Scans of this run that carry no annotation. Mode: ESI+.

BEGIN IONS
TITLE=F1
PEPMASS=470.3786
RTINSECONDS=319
97.0271 32
126.0554 46
130.0666 29
131.0481 50
134.0280 32
136.0606 30
183.1485 74
201.0537 63
211.1435 97
213.0857 30
215.1072 32
245.1143 82
263.1381 93
360.1920 100
END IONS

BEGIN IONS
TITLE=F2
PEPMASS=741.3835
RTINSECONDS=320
111.0448 5
136.0627 6
157.0643 5
297.0810 4
339.2057 4
348.0699 5
357.7583 5
381.0635 4
393.2592 4
421.1567 4
443.2188 5
444.1868 5
542.2488 4
741.3842 100
END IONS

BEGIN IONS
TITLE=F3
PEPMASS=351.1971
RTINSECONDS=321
100.1110 100
101.1139 8
114.0906 36
128.1065 20
142.0858 28
156.1016 16
199.1805 13
213.1687 7
227.1757 12
230.1969 10
241.1911 6
343.2813 46
344.2842 8
348.7783 11
END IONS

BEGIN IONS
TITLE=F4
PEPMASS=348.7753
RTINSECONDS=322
100.1109 100
101.1144 6
114.0906 38
128.1063 28
142.0858 30
156.1015 19
199.1804 17
213.1673 5
227.1758 18
230.1974 9
340.2608 13
343.2815 39
344.2842 7
348.7786 14
END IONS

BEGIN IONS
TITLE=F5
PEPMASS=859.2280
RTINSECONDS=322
97.0272 2
126.0543 2
136.0612 76
137.0636 5
232.0830 2
348.0703 100
349.0731 12
350.0748 2
410.0265 4
540.0351 7
541.0372 1
647.2247 2
859.2291 5
END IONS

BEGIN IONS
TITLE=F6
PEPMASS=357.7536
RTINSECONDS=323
100.1113 18
102.0661 38
114.0907 33
118.0677 100
124.0799 21
133.0852 68
142.0857 34
155.0987 12
177.1120 16
213.1601 10
217.1373 32
245.1318 11
343.2816 17
357.7568 22
END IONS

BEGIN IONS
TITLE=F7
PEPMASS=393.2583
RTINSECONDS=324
128.1057 9
133.0847 8
149.0231 10
156.1036 5
157.0643 9
159.0919 8
166.0856 9
216.1017 9
229.0866 7
237.1224 8
243.0446 7
271.1307 8
389.1613 6
393.2601 100
END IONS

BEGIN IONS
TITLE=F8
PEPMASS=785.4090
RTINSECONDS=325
97.0286 8
133.0851 14
136.0612 50
177.1127 8
269.0833 10
287.0898 17
348.0709 34
399.7454 6
449.1888 33
450.0560 6
467.2034 12
468.2050 5
485.2141 17
785.4097 100
END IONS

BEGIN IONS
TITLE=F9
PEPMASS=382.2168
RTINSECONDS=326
114.0905 58
133.0850 15
142.0859 63
144.0776 11
147.0803 17
185.1640 73
213.1603 71
214.1637 11
278.2206 12
326.2445 100
327.2481 17
329.2658 30
343.2821 11
379.2451 21
END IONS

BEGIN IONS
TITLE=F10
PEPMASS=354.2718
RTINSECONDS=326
100.1110 51
101.1142 13
114.0911 92
115.0941 7
118.0677 100
128.1058 14
129.1088 7
142.0857 44
143.0892 8
213.1613 9
217.1360 14
227.1786 10
244.2114 11
341.1891 8
END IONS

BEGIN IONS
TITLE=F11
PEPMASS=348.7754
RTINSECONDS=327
100.1109 100
114.0905 34
128.1062 28
142.0858 30
156.1016 21
185.1648 13
199.1806 11
213.1604 15
227.1768 13
244.2130 7
326.2450 10
340.2604 15
343.2815 23
348.7787 17
END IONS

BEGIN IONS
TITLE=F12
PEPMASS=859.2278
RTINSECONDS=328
97.0273 2
126.0543 2
136.0612 76
137.0633 4
232.0833 2
348.0704 100
349.0731 12
350.0763 2
410.0262 4
540.0350 8
541.0374 1
647.2255 2
859.2290 5
END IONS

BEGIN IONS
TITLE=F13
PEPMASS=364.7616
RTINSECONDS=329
100.1110 100
114.0905 24
118.0677 46
128.1062 22
142.0858 17
156.1013 17
199.1796 10
201.0551 11
227.1760 11
231.1518 7
285.0749 8
343.2816 8
357.2975 21
364.7644 21
END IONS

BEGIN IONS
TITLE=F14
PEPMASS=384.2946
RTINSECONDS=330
100.1109 14
102.0664 36
124.0798 26
133.0853 78
134.0263 100
142.0857 13
147.0799 17
155.0984 18
177.1124 25
185.1650 10
213.1601 15
326.2442 19
348.7794 16
357.2978 12
END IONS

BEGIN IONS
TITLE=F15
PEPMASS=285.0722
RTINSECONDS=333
120.0835 4
141.0886 1
145.0641 2
159.0440 1
173.0598 100
174.0633 11
192.0935 1
199.0748 1
201.0547 53
202.0581 7
220.0883 2
225.0549 2
227.0343 3
267.0649 2
END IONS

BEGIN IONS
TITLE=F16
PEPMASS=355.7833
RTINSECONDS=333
100.1109 100
101.1141 7
114.0905 11
128.1063 33
142.0862 5
156.1013 26
199.1800 11
213.1709 4
227.1753 10
230.1978 6
241.1909 6
343.2812 5
354.2753 11
355.7866 8
END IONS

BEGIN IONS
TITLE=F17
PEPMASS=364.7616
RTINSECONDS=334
100.1109 70
114.0906 31
118.0679 100
128.1065 14
142.0860 32
156.1023 14
217.1361 13
231.1522 22
245.1307 8
259.1484 9
340.2615 8
357.2969 35
358.2997 8
364.7649 25
END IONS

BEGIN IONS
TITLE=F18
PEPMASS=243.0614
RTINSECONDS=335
98.0585 16
115.0549 18
119.0846 16
120.0792 53
121.0756 16
128.0621 42
129.0685 89
145.0629 13
154.0735 33
157.0642 51
165.1383 21
173.0591 100
174.0617 13
221.1637 16
END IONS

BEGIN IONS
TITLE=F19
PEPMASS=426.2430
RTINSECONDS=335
96.0433 20
126.0542 46
133.0852 31
136.0612 100
144.0656 55
166.0900 18
177.1124 14
215.1070 33
232.1327 16
250.1430 20
284.1866 16
336.2144 17
348.0707 82
379.2449 21
END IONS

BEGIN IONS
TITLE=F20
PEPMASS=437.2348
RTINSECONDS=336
111.0443 39
133.0854 47
134.0259 100
136.0613 92
144.0649 60
157.0648 74
166.0726 57
166.0890 58
177.1119 41
190.0537 88
201.0564 47
297.0771 40
348.0700 42
435.2188 86
END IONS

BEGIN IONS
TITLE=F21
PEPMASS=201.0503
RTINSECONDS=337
98.0598 37
100.0755 30
105.0677 25
109.1013 26
115.0531 78
116.9756 29
124.1104 67
154.0737 98
155.0591 32
169.1314 33
173.0603 100
174.0632 30
189.0697 36
197.1263 35
END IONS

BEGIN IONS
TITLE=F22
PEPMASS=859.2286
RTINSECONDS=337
97.0272 2
126.0535 1
136.0611 71
137.0634 4
232.0827 1
348.0706 100
349.0732 12
350.0763 2
410.0261 5
424.2097 1
540.0355 7
541.0361 1
647.2261 2
859.2305 5
END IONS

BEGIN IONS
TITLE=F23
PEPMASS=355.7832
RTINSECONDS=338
100.1110 100
101.1143 6
114.0906 18
128.1064 28
142.0857 14
156.1017 22
199.1806 13
227.1765 13
241.1915 5
244.2133 7
340.2608 10
343.2813 4
354.2764 11
355.7866 16
END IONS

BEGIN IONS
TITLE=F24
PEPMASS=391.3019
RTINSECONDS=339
100.1113 85
114.0907 62
134.0267 34
142.0859 71
157.0648 52
185.1647 50
199.1800 32
213.1606 62
326.2447 99
343.2806 37
355.7860 100
356.2877 62
357.2969 29
371.3113 37
END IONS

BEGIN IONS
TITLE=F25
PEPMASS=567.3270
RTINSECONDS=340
131.0703 9
133.0853 100
134.0886 9
137.0590 8
177.1128 41
199.0959 10
221.1400 8
239.1492 10
266.0864 9
272.1541 8
283.1751 12
331.1749 9
421.2565 8
567.3290 27
END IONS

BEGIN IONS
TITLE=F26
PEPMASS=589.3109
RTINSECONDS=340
133.0852 100
155.0694 17
177.1125 40
243.1239 21
307.1653 25
425.1950 27
503.2049 27
533.2091 33
551.2228 28
569.2317 59
586.2574 17
586.3059 35
587.2462 78
589.3154 81
END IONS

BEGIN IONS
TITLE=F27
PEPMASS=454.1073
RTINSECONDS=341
104.0515 10
129.0687 9
157.0651 100
158.0681 7
166.0934 4
188.0717 4
189.1356 7
226.0870 17
233.0273 7
317.0467 6
318.0512 4
450.2471 8
450.7451 14
451.2502 6
END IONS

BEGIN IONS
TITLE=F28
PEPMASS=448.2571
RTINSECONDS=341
120.0800 41
133.0841 29
159.0754 26
198.0389 25
201.0562 53
217.1353 33
297.0763 100
298.0799 30
302.1518 86
317.0490 51
348.0728 24
425.1940 62
429.1641 62
445.1298 38
END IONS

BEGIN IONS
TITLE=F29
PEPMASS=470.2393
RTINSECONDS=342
99.0437 12
102.0662 9
111.0438 12
122.0634 21
133.0853 100
144.0777 21
155.0705 16
166.0901 22
177.1119 39
263.1500 9
285.1646 9
297.0742 12
305.1621 8
468.2339 9
END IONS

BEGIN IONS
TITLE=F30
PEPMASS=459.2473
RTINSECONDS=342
133.0863 32
147.0781 11
151.0584 14
157.0656 13
165.0863 9
166.0917 9
177.1106 15
286.2027 20
286.7070 12
297.0747 10
329.0448 11
379.2462 100
379.7450 28
457.2745 16
END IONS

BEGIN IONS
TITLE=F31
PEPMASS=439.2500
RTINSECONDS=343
133.0852 70
144.0767 39
166.0730 97
166.0917 35
215.1072 85
232.1298 47
233.1174 57
244.1507 35
250.1436 65
351.1532 100
352.1589 31
398.2556 35
425.1890 58
426.1966 29
END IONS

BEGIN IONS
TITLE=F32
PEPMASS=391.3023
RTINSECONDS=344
114.0906 66
142.0858 100
143.0884 9
157.0647 6
185.1645 51
213.1598 61
230.1964 8
255.1700 10
285.2296 12
326.2439 79
327.2495 15
343.2807 25
344.2837 6
391.3053 24
END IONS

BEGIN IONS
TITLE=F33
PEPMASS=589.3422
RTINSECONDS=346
95.0482 13
111.0434 11
117.0886 10
131.0702 13
133.0853 100
134.0876 16
155.0699 12
177.1124 21
195.1247 9
211.1436 8
250.1427 11
297.0768 10
378.7314 9
425.1889 10
END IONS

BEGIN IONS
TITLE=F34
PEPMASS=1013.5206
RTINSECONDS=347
133.0851 2
232.1330 4
233.1306 2
250.1438 15
251.1467 4
274.0686 2
390.1568 2
407.1803 7
408.1642 2
425.1924 100
425.3116 2
426.1946 28
427.1953 4
741.5182 2
END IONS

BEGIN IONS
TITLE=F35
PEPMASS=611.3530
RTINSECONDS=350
111.0440 8
131.0705 9
133.0854 100
134.0879 11
175.0967 8
177.1117 48
195.1232 9
239.1470 13
287.1455 10
327.2037 10
331.1747 8
375.2016 8
415.2533 8
611.3501 21
END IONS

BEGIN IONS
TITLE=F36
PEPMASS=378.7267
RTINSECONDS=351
100.1110 94
114.0898 24
128.1062 44
134.0276 60
150.0919 41
156.1012 33
185.1652 73
213.1588 33
221.1286 43
285.6894 47
286.2042 28
375.2177 75
376.2222 31
378.7310 100
END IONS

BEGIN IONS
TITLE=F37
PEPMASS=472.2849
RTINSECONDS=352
129.0686 6
133.0852 8
134.0267 11
157.0645 100
158.0681 31
177.1131 5
226.0861 11
227.0883 6
260.0741 43
261.0774 26
262.0703 9
313.7525 6
335.1062 4
469.2184 5
END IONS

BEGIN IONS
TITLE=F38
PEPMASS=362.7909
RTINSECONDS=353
100.1109 100
101.1144 6
114.0905 6
128.1063 34
142.0860 3
156.1015 28
199.1808 11
213.1964 4
227.1775 9
241.1906 8
244.2130 7
354.2752 16
357.2979 6
362.7938 10
END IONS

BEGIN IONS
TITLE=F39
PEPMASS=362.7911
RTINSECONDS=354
100.1109 100
101.1143 6
114.0904 5
128.1062 25
142.0856 5
156.1015 21
199.1801 7
213.1958 4
227.1785 5
241.1913 7
244.2132 5
354.2756 12
357.2965 7
362.7940 9
END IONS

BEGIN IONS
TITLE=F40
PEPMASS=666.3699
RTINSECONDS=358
133.0846 100
177.1115 37
243.1220 16
287.1465 16
305.1581 17
349.1831 15
366.1336 17
407.1791 33
408.1821 18
440.8393 15
481.2643 15
651.3120 44
652.3156 18
666.3686 32
END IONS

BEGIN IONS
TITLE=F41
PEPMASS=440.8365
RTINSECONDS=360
114.0911 8
142.0859 14
185.1652 25
186.1678 3
213.1597 37
214.1632 4
230.1984 4
326.2438 100
327.2472 23
328.2495 3
334.7651 7
422.2547 5
439.3284 7
440.8406 5
END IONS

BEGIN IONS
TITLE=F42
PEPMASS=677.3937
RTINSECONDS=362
131.0694 9
133.0853 71
157.0655 11
171.1131 10
177.1116 37
219.1218 9
221.1401 10
245.1284 12
295.1296 8
392.1820 100
393.1848 15
411.1021 9
505.2669 10
675.3680 21
END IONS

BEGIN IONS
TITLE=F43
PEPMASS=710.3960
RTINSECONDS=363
133.0856 89
177.1123 36
349.1831 15
390.1546 51
393.2099 18
408.1655 29
425.1929 28
525.2870 17
551.1717 15
568.1960 49
586.2071 100
587.2087 14
640.2169 88
710.3987 28
END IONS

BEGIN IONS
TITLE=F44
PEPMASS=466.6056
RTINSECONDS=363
133.0855 100
134.0433 10
135.0726 8
136.0749 12
155.0983 9
177.1128 37
195.1228 9
213.1587 14
260.0751 8
283.1752 11
327.2047 8
371.2307 9
394.1602 13
415.2567 10
END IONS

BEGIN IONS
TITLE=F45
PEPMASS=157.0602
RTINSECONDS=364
96.0800 4
98.9810 7
102.0129 4
106.0715 5
106.9936 8
115.0530 12
116.9752 7
117.0664 4
118.0808 5
127.0541 14
127.0888 5
128.0613 100
129.0684 20
155.0598 18
END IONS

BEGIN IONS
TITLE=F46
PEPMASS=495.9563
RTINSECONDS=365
131.0697 7
133.0853 100
134.0890 6
155.0704 6
177.1120 40
195.1224 8
221.1378 10
239.1488 9
283.1748 8
327.2015 7
371.2289 7
415.2548 8
459.2804 6
495.9595 15
END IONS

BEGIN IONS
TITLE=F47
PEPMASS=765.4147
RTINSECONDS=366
131.0696 4
133.0854 40
134.0886 3
155.0701 2
175.0968 3
177.1122 14
221.1386 3
287.1494 2
754.4241 3
754.9274 3
762.4089 3
762.9374 6
763.4373 3
765.4158 100
END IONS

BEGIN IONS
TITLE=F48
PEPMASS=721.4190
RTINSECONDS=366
131.0699 7
133.0856 100
134.0893 6
177.1123 37
221.1375 8
265.1654 7
283.1731 6
327.1989 6
335.7460 7
371.2255 8
375.2042 6
404.2523 16
404.7541 7
415.2520 9
END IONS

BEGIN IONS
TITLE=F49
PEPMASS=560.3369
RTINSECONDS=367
102.0663 22
124.0796 24
133.0854 100
144.0745 11
146.0936 11
155.0985 38
177.1121 50
199.1257 17
221.1378 22
243.1512 10
281.0789 10
285.0208 14
404.2533 74
404.7543 35
END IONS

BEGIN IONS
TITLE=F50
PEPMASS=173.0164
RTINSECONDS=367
98.9829 18
103.0530 3
106.9961 3
115.0533 72
116.0596 14
117.0691 100
118.0752 6
126.0364 6
128.0616 14
129.0674 8
131.0682 3
131.0863 8
145.0648 6
155.0617 8
END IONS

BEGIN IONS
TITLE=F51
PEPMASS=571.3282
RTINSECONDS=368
133.0854 54
144.0773 12
147.0800 15
166.0897 18
177.1121 28
184.0602 18
201.0548 34
340.2613 11
404.2539 100
404.7562 45
405.2588 11
461.0697 36
462.0701 26
569.3145 20
END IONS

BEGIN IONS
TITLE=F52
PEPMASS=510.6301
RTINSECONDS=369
113.0591 6
131.0693 7
133.0853 100
134.0889 5
155.0982 7
175.0966 6
177.1122 40
195.1228 7
221.1385 9
239.1498 8
283.1747 7
327.2016 7
371.2271 8
415.2537 7
END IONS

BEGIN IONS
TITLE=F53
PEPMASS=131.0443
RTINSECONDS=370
95.0482 11
102.0455 11
103.0531 100
104.0566 11
105.0441 32
106.0475 2
129.0447 1
END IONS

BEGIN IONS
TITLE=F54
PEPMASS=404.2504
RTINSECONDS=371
100.1113 79
102.0662 74
114.0905 30
124.0801 43
128.1059 28
131.0484 58
133.0851 100
134.0258 24
142.0869 52
156.1014 28
177.1121 28
313.2298 30
340.2592 42
404.2533 85
END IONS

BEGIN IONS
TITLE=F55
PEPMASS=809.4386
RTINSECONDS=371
131.0694 1
133.0854 15
134.0891 1
175.0965 1
177.1124 6
221.1385 1
305.1577 1
437.2341 1
481.2627 1
798.4496 2
798.9506 1
806.9626 5
807.4651 3
809.4404 100
END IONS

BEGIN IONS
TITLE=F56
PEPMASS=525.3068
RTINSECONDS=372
133.0854 100
175.0961 7
177.1121 41
221.1376 9
239.1488 10
283.1748 12
285.0767 11
327.2016 8
335.0581 6
353.0682 6
371.2274 8
379.2446 6
415.2540 7
525.3087 15
END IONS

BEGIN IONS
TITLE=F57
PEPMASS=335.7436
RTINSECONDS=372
129.0693 29
131.0484 34
147.0800 20
147.1122 17
149.0700 27
157.0642 100
171.1485 24
185.1640 18
187.0064 41
205.0173 29
260.1978 17
284.1398 29
321.0710 30
332.1411 14
END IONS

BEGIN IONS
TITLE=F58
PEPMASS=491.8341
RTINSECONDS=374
131.0487 16
201.0540 5
215.1067 7
250.1436 15
285.0763 19
390.1537 6
399.1935 7
408.1632 8
417.2022 6
459.2110 9
477.2230 100
478.2277 20
488.7939 5
489.2953 5
END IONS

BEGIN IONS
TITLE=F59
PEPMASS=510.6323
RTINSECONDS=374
114.0548 23
131.0492 20
133.0853 42
157.0647 21
224.0382 21
228.0980 50
275.1702 26
285.0754 100
296.0611 59
327.1662 73
388.2547 90
426.2365 46
457.0876 25
487.3258 33
END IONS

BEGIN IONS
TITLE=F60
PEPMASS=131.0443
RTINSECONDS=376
95.0477 9
102.0453 12
103.0530 100
104.0565 10
105.0436 25
106.0467 1
128.0595 2
END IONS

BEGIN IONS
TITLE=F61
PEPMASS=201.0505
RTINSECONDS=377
98.0593 14
100.0749 10
103.0531 23
115.0529 20
117.0689 7
124.1110 21
131.0480 11
144.0551 14
145.0649 23
154.0751 8
155.0600 7
173.0603 100
174.0641 8
197.1294 10
END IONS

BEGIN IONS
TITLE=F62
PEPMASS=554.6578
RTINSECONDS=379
131.0696 9
133.0850 100
155.0984 7
177.1117 43
221.1395 12
239.1483 7
271.0985 6
283.1742 8
307.0581 13
327.2031 5
332.6598 6
371.2281 6
415.2512 7
554.6602 7
END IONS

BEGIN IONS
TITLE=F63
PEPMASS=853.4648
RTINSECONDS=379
133.0853 100
155.0712 9
175.0969 7
177.1128 41
221.1384 9
265.1654 8
283.1751 6
287.1470 8
327.2017 6
419.2284 6
441.2954 7
565.6782 6
850.9882 9
853.4640 69
END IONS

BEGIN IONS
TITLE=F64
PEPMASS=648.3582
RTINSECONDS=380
102.0664 13
124.0799 18
131.0482 13
133.0854 100
134.0890 15
147.0790 13
155.0985 20
177.1118 57
221.1381 27
243.1515 18
605.9904 12
606.3275 13
646.2595 17
648.3604 22
END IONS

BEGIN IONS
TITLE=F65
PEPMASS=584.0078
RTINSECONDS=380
113.0592 5
131.0691 7
133.0855 100
134.0891 5
177.1121 41
221.1383 15
239.1497 5
265.1652 5
283.1760 5
303.0988 5
327.2025 7
371.2278 7
459.2802 5
584.0077 16
END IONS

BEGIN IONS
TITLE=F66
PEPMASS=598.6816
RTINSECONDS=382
113.0588 5
131.0701 7
133.0853 100
134.0896 5
155.0984 6
175.0970 7
177.1122 39
221.1396 12
239.1493 6
265.1654 6
283.1753 5
327.2011 6
415.2549 6
598.6838 12
END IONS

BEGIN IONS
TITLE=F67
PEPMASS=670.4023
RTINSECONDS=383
102.0663 18
117.0891 11
133.0852 75
155.0980 16
177.1124 44
213.1612 13
221.1381 25
260.0742 69
261.0763 15
320.1877 10
378.2391 16
403.6759 10
430.1476 100
448.2103 13
END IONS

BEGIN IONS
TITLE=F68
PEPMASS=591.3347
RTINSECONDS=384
133.0596 16
133.0853 100
144.0745 13
177.1119 29
188.1037 13
286.1630 14
303.1914 34
320.1862 30
322.1650 15
325.1738 14
326.1794 15
408.1638 19
587.2284 23
588.2305 33
END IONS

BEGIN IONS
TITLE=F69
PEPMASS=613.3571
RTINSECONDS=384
133.0605 12
133.0853 100
134.0893 10
177.1124 49
221.1381 14
286.1649 10
303.1918 62
304.1962 13
322.1651 17
322.6668 10
325.1730 44
326.1745 12
327.2016 9
613.3563 11
END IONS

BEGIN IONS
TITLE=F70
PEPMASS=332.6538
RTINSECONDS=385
111.0781 35
114.0894 37
133.0604 100
135.1147 70
147.1122 51
153.1278 37
157.0631 37
160.0423 31
184.9996 44
185.1659 32
201.0534 37
213.1596 52
295.1089 41
313.1194 50
END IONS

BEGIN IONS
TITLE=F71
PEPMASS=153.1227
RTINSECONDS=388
95.0485 18
97.0615 9
98.0662 8
100.9410 8
101.0408 14
103.0533 100
104.0562 36
104.0757 9
105.0416 25
107.0846 13
109.0993 8
115.9625 8
128.0608 62
132.0546 11
END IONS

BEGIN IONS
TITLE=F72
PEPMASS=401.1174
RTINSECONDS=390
107.0480 19
117.0690 8
119.0848 63
120.0883 6
129.0692 5
132.0566 13
134.0261 6
145.0640 5
147.0800 100
148.0833 11
183.9930 5
225.0890 5
253.1233 13
325.1732 6
END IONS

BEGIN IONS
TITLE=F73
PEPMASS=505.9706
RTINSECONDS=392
102.0664 36
124.0798 33
133.0854 100
134.0892 5
146.0933 18
155.0985 46
168.1070 8
177.1122 61
190.1201 6
199.1251 31
221.1381 28
243.1514 15
265.1644 14
491.2386 7
END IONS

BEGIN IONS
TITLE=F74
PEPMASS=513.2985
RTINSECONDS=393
102.0658 23
124.0795 37
133.0854 100
144.0762 35
146.0926 26
155.0981 28
166.0893 38
177.1123 62
188.1036 21
199.1258 24
210.1152 28
221.1387 39
232.1300 18
509.2501 14
END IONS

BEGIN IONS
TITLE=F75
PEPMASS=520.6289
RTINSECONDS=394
102.0665 36
111.0716 7
124.0802 31
131.0695 8
133.0853 100
146.0931 30
155.0986 47
168.1064 11
177.1122 74
190.1197 7
199.1254 31
221.1387 34
243.1528 12
265.1651 17
END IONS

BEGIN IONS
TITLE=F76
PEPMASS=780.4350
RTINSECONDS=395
102.0658 14
124.0798 22
133.0851 100
146.0929 15
155.0992 18
177.1127 45
199.1248 16
221.1391 28
265.1649 14
309.1910 15
319.2051 23
449.1916 36
467.2046 17
780.4431 15
END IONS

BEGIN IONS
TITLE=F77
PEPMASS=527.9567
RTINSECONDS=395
102.0668 24
124.0792 36
133.0848 100
144.0766 32
146.0935 32
155.0989 39
166.0903 29
177.1115 66
188.1030 30
199.1258 23
210.1164 25
221.1371 23
232.1295 16
254.1418 14
END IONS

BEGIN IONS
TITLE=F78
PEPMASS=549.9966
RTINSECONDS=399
102.0663 42
117.0898 7
124.0799 33
131.0701 6
133.0852 100
134.0889 8
146.0930 26
155.0986 41
168.1062 11
177.1122 66
199.1247 42
221.1380 36
243.1517 19
265.1649 16
END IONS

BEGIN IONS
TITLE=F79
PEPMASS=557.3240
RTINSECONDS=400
102.0665 29
124.0800 27
133.0853 100
144.0762 25
146.0938 19
155.0987 30
166.0899 42
177.1124 81
188.1032 32
199.1245 27
210.1159 23
221.1375 52
232.1288 19
557.3186 22
END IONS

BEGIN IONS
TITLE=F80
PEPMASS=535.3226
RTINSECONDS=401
102.0664 65
124.0798 35
133.0855 100
146.0946 22
155.1004 32
157.0651 31
177.1140 83
199.1264 20
204.1019 57
221.1389 54
240.1024 30
326.2478 29
455.2370 22
533.1580 29
END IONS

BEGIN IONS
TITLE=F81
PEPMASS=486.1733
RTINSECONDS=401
124.0791 42
133.0849 100
134.0268 34
144.0769 82
146.0942 48
157.0632 61
166.0903 49
177.1126 82
188.1037 54
210.1144 47
330.1339 34
429.1704 33
449.1850 39
486.1778 49
END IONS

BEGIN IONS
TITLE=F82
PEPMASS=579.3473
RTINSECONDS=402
102.0663 27
117.0907 7
124.0799 33
131.0699 7
133.0854 100
146.0929 19
155.0985 44
168.1069 8
177.1120 69
199.1253 35
221.1384 43
243.1511 25
265.1650 19
287.1779 7
END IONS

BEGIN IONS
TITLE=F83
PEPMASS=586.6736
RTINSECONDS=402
102.0661 24
124.0798 34
133.0852 100
144.0761 39
146.0930 28
155.0984 27
166.0898 46
177.1121 60
188.1031 41
199.1232 18
210.1166 21
221.1383 35
232.1291 19
265.1652 17
END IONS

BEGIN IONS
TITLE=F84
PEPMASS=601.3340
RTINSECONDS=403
102.0661 21
124.0802 20
133.0853 100
144.0760 42
155.0985 22
166.0901 48
177.1121 59
188.1028 37
199.1251 20
210.1161 29
221.1382 26
232.1298 19
254.1430 18
601.3336 81
END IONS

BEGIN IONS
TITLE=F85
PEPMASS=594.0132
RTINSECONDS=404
102.0664 30
124.0797 35
133.0853 100
144.0761 7
146.0932 24
155.0984 38
168.1072 11
177.1121 66
199.1253 37
221.1382 38
243.1513 20
265.1645 17
309.1909 7
326.1574 33
END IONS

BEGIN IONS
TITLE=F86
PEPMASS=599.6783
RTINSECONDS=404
102.0661 24
124.0791 25
133.0852 100
144.0761 31
155.0985 26
166.0899 36
177.1117 57
188.1030 40
199.1255 17
210.1159 29
221.1379 33
232.1299 19
254.1423 18
304.1749 39
END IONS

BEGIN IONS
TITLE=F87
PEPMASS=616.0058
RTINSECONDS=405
102.0664 20
124.0798 22
133.0853 100
144.0763 31
146.0931 18
155.0988 15
166.0899 36
177.1121 50
188.1028 34
210.1161 21
221.1383 28
232.1291 17
243.1503 20
616.0104 43
END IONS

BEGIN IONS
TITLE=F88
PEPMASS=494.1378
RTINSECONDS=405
102.0666 57
124.0800 33
133.0853 100
135.0912 23
155.0847 42
156.0865 27
166.0897 30
177.1127 36
183.0808 63
188.1026 24
193.1346 21
210.1161 29
286.0876 17
416.0991 18
END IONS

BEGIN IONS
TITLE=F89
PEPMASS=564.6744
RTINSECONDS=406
124.0790 38
131.0692 24
133.0860 100
146.0935 38
155.0984 37
177.1124 33
210.1171 31
280.0985 38
281.0826 23
287.1263 36
302.0826 81
304.1749 62
488.2650 29
488.7616 33
END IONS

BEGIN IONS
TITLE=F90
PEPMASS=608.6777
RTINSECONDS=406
102.0661 3
124.0801 3
133.0853 9
134.0442 24
155.0986 3
177.1122 6
199.1252 3
221.1382 3
243.1512 2
286.1649 17
287.1694 3
304.1753 100
305.1785 17
326.1578 5
END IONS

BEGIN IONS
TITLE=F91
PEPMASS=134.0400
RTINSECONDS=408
95.0468 9
101.9735 5
102.0436 14
103.0532 100
103.0787 3
104.0596 11
105.0462 11
106.0647 6
107.0821 9
109.0499 8
110.0375 7
119.0330 5
120.0433 4
121.0846 5
END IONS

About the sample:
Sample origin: Photorhabdus or Xenorhabdus
Acquired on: impact
Preparation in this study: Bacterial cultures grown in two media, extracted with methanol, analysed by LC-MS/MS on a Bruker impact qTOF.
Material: bacterial culture extract
Method: Bruker impact qTOF LC-MS/MS
Extract: methanol
Data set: PhotoXeno Thai screen
Tags: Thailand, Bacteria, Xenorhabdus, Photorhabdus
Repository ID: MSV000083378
